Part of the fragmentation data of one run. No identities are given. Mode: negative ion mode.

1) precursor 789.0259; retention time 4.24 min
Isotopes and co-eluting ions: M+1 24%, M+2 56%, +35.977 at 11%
LARGE [>33%]:
228.0647	299.1323
MEDIUM [8-33%]:
130.0845	156.9901	326.0333	397.1125	424.0144	495.0979
SMALL [<8%]:
229.0695	593.0730

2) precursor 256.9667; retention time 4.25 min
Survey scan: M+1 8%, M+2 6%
LARGE [>33%]:
59.0161

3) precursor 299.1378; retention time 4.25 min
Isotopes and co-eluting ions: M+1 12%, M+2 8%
LARGE [>33%]:
130.0875
SMALL [<8%]:
88.0401

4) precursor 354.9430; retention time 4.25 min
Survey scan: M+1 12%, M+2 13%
LARGE [>33%]:
59.0139
MEDIUM [8-33%]:
130.0891	156.9899
SMALL [<8%]:
158.9891

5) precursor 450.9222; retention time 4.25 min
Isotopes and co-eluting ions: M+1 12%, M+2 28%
LARGE [>33%]:
59.0139	156.9916

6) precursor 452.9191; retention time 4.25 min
LARGE [>33%]:
59.0139	156.9934
MEDIUM [8-33%]:
158.9891
SMALL [<8%]:
157.9967

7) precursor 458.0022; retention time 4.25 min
LARGE [>33%]:
164.0733
MEDIUM [8-33%]:
59.0150	156.9934	158.9927
SMALL [<8%]:
147.0434	262.0458

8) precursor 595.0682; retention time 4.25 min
LARGE [>33%]:
130.0891	228.0644	299.1342
MEDIUM [8-33%]:
164.0661	230.0592	241.0374	301.1353	339.0231
SMALL [<8%]:
156.9899	300.1412

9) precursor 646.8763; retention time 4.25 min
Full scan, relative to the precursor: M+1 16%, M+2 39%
LARGE [>33%]:
156.9899
MEDIUM [8-33%]:
254.9679	352.9453
SMALL [<8%]:
59.0128

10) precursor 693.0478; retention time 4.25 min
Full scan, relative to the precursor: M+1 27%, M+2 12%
LARGE [>33%]:
156.9934	228.0665	299.1391
MEDIUM [8-33%]:
130.0875	230.0613	254.9679	301.1353	339.0154	352.9453
SMALL [<8%]:
241.0396

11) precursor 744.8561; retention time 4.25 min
LARGE [>33%]:
156.9916	254.9679	352.9427
MEDIUM [8-33%]:
450.9165
SMALL [<8%]:
59.0150	228.0622	299.1318	301.1401

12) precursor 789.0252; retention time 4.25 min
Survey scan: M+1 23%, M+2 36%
LARGE [>33%]:
228.0665	299.1342	495.0878
MEDIUM [8-33%]:
130.0875	156.9916	254.9634	326.0404	352.9453	397.1092	424.0196

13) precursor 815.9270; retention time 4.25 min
LARGE [>33%]:
156.9899	228.0644	424.0167
MEDIUM [8-33%]:
130.0891	254.9679	299.1294	326.0404	352.9479	521.9973
SMALL [<8%]:
450.9255

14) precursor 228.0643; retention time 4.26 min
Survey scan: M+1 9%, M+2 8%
LARGE [>33%]:
130.0875
SMALL [<8%]:
59.0128

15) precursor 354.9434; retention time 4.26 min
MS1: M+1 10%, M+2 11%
LARGE [>33%]:
59.0128
MEDIUM [8-33%]:
130.0875
SMALL [<8%]:
156.9899	158.9891

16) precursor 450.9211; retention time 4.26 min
LARGE [>33%]:
59.0139	156.9899

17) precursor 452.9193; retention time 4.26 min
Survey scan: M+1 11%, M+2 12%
LARGE [>33%]:
59.0139	156.9916
MEDIUM [8-33%]:
158.9891
SMALL [<8%]:
157.9932

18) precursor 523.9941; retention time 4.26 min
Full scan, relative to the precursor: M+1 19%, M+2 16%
LARGE [>33%]:
130.0875	228.0644
MEDIUM [8-33%]:
59.0139	156.9899	230.0656
SMALL [<8%]:
131.0943	132.9445	158.9927	229.0670

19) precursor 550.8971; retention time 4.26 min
LARGE [>33%]:
156.9916
MEDIUM [8-33%]:
59.0139	158.9891
SMALL [<8%]:
254.9612

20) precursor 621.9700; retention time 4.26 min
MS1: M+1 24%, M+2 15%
LARGE [>33%]:
130.0859	156.9916	228.0601
MEDIUM [8-33%]:
158.9909	230.0634
SMALL [<8%]:
59.0150	132.9461	229.0692	254.9702	326.0353

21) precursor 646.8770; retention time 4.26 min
LARGE [>33%]:
156.9916
MEDIUM [8-33%]:
254.9679	352.9427
SMALL [<8%]:
59.0139	228.0644

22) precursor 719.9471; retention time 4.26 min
LARGE [>33%]:
156.9899	228.0644
MEDIUM [8-33%]:
130.0859	230.0634	254.9657	326.0379	328.0403	352.9479	424.0138	426.0126

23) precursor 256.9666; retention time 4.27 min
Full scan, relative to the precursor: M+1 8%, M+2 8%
LARGE [>33%]:
59.0161
SMALL [<8%]:
61.0223

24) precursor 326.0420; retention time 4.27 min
LARGE [>33%]:
130.0876
SMALL [<8%]:
59.0139

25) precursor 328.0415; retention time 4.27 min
LARGE [>33%]:
130.0860
SMALL [<8%]:
59.0139

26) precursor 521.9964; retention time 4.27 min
LARGE [>33%]:
130.0876	228.0645
MEDIUM [8-33%]:
59.0129	156.9917

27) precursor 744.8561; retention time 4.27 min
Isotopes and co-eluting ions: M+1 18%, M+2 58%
LARGE [>33%]:
156.9917	352.9428
MEDIUM [8-33%]:
254.9658	450.9167
SMALL [<8%]:
59.0129

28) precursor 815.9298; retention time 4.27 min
LARGE [>33%]:
156.9899	228.0645	352.9375	424.0168
MEDIUM [8-33%]:
254.9635	326.0406	450.9197	521.9942
SMALL [<8%]:
130.0860	619.9728

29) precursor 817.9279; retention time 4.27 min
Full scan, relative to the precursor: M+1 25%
LARGE [>33%]:
156.9917	228.0645	326.0355	352.9454	424.0197	426.0185
MEDIUM [8-33%]:
230.0678	254.9703	522.0071	523.9897

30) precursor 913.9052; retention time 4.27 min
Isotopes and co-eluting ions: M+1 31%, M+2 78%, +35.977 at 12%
LARGE [>33%]:
156.9934	228.0623	352.9402	424.0139	450.9227	521.9942
MEDIUM [8-33%]:
254.9703	326.0406	548.8978	619.9693

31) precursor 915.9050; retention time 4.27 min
LARGE [>33%]:
228.0623	352.9402	424.0139	426.0127	521.9974	523.9897
MEDIUM [8-33%]:
156.9917	326.0431	450.9167	452.9270

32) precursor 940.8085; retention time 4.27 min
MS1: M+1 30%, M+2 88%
LARGE [>33%]:
352.9481	450.9167	548.8978
MEDIUM [8-33%]:
156.9899	254.9658	646.8729
SMALL [<8%]:
228.0666	424.0139	521.9878	744.8565

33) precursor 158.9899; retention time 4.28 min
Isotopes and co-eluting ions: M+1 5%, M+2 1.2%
LARGE [>33%]:
59.0161
SMALL [<8%]:
61.0212

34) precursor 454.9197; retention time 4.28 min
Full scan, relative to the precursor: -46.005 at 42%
LARGE [>33%]:
59.0139	156.9899	158.9892
SMALL [<8%]:
61.0212	89.0278	157.9933	159.9954	160.9940

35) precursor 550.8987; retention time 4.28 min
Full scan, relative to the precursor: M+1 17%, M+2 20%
LARGE [>33%]:
156.9917
MEDIUM [8-33%]:
59.0139	158.9874

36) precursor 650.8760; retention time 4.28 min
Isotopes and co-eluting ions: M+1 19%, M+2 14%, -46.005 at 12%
LARGE [>33%]:
156.9917	158.9892
MEDIUM [8-33%]:
254.9703	256.9666	354.9439
SMALL [<8%]:
59.0150	157.9950	352.9454	356.9402

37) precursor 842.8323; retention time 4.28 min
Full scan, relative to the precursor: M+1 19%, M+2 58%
LARGE [>33%]:
156.9899	352.9454	450.9227
MEDIUM [8-33%]:
254.9658
SMALL [<8%]:
59.0150	354.9387	548.9011

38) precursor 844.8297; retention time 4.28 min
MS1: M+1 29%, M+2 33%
LARGE [>33%]:
156.9917	254.9703	352.9428	354.9466	450.9197
MEDIUM [8-33%]:
158.9910	452.9181	550.8946
SMALL [<8%]:
256.9688	548.9044

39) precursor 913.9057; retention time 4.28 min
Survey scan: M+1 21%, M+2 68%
LARGE [>33%]:
156.9934	228.0666	352.9428	424.0168	521.9910	619.9693
MEDIUM [8-33%]:
254.9680	326.0406	354.9413	450.9167

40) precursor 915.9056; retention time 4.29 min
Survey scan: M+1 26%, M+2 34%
LARGE [>33%]:
156.9899	228.0623	352.9454	424.0139	426.0156	521.9942	523.9962
MEDIUM [8-33%]:
326.0431	354.9492	619.9728

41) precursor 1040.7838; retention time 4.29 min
LARGE [>33%]:
352.9402	450.9197	452.9240	548.8912	550.8979	646.8908	648.8687	746.8558
MEDIUM [8-33%]:
156.9899	354.9439

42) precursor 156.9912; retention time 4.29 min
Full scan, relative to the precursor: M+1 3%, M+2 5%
LARGE [>33%]:
59.0183

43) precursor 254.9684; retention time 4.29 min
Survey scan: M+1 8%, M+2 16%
LARGE [>33%]:
59.0140

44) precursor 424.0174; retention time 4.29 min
LARGE [>33%]:
130.0860
MEDIUM [8-33%]:
59.0129
SMALL [<8%]:
156.9917	228.0624

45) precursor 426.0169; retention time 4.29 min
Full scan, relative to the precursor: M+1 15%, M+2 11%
LARGE [>33%]:
130.0876
SMALL [<8%]:
59.0140	132.9446	156.9917	228.0603

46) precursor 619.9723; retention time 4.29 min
LARGE [>33%]:
130.0860	156.9900	228.0624
SMALL [<8%]:
59.0140	229.0651	254.9681	326.0407

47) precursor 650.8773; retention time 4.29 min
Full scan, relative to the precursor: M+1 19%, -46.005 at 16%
LARGE [>33%]:
156.9900	158.9893	228.0624
MEDIUM [8-33%]:
130.0876	254.9681	256.9689
SMALL [<8%]:
59.0151	157.9986	352.9430	354.9521

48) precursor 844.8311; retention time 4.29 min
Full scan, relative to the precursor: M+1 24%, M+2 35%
LARGE [>33%]:
156.9900	352.9403	354.9388	450.9169	452.9183
MEDIUM [8-33%]:
158.9875	254.9659	256.9644	550.8915
SMALL [<8%]:
548.8948

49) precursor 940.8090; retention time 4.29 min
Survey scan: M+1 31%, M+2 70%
LARGE [>33%]:
352.9430	450.9199	548.8981
MEDIUM [8-33%]:
156.9900	254.9704	646.8768
SMALL [<8%]:
353.9442	354.9441	452.9243	549.9026

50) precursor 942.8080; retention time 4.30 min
LARGE [>33%]:
156.9900	352.9430	354.9441	450.9199	452.9153	548.9014	550.9014
MEDIUM [8-33%]:
254.9659	646.8804	648.8761

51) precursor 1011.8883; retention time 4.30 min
LARGE [>33%]:
352.9535	424.0199	450.9199	521.9977	619.9661	717.9380
MEDIUM [8-33%]:
156.9900	452.9213	548.8915	550.9047

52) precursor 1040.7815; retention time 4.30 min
LARGE [>33%]:
352.9456	450.9199	452.9213	548.8981	550.9014	646.8696	648.8725	746.8370
MEDIUM [8-33%]:
156.9882	354.9441

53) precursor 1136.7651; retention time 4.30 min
LARGE [>33%]:
352.9482	450.9169	548.8882	646.8768	744.8453	842.8352
MEDIUM [8-33%]:
156.9917	940.8135
SMALL [<8%]:
452.9183	550.8882

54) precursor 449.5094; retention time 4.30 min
LARGE [>33%]:
156.9917

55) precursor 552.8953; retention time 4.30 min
LARGE [>33%]:
156.9917	158.9875
MEDIUM [8-33%]:
59.0140
SMALL [<8%]:
157.9951	256.9667

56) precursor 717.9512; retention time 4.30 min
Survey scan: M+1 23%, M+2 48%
LARGE [>33%]:
156.9900	228.0624
MEDIUM [8-33%]:
130.0844	326.0432	352.9430	424.0170
SMALL [<8%]:
158.9857	254.9659

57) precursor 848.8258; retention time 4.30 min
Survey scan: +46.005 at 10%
LARGE [>33%]:
156.9917	254.9659	352.9403	354.9335
MEDIUM [8-33%]:
158.9911	256.9689	452.9153
SMALL [<8%]:
450.9109	454.9091	490.8484

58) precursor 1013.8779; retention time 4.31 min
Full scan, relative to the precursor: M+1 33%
LARGE [>33%]:
156.9900	352.9377	354.9415	424.0228	521.9816	523.9900	548.8882	619.9626	621.9725	719.9349

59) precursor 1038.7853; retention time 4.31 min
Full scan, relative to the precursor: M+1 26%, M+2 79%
LARGE [>33%]:
352.9430	450.9139	548.8915	646.8732
MEDIUM [8-33%]:
156.9917	744.8453
SMALL [<8%]:
254.9704	549.8927	647.8600	842.8270

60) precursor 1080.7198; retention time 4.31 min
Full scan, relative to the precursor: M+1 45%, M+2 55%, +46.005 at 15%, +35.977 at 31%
LARGE [>33%]:
352.9403	548.8882	688.8052	786.7944	884.7490
MEDIUM [8-33%]:
450.9169	588.8234	646.8768	686.8152	784.7856

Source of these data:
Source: Homo sapiens
MS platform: ABI Sciex 6600 TripleTOF
Preparation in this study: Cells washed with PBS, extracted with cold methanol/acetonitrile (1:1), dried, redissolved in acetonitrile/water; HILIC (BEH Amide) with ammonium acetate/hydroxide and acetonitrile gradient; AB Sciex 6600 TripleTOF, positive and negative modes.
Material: Cultured cells
Strain: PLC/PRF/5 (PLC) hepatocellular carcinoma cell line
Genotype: circLARP2 knockout
Sample: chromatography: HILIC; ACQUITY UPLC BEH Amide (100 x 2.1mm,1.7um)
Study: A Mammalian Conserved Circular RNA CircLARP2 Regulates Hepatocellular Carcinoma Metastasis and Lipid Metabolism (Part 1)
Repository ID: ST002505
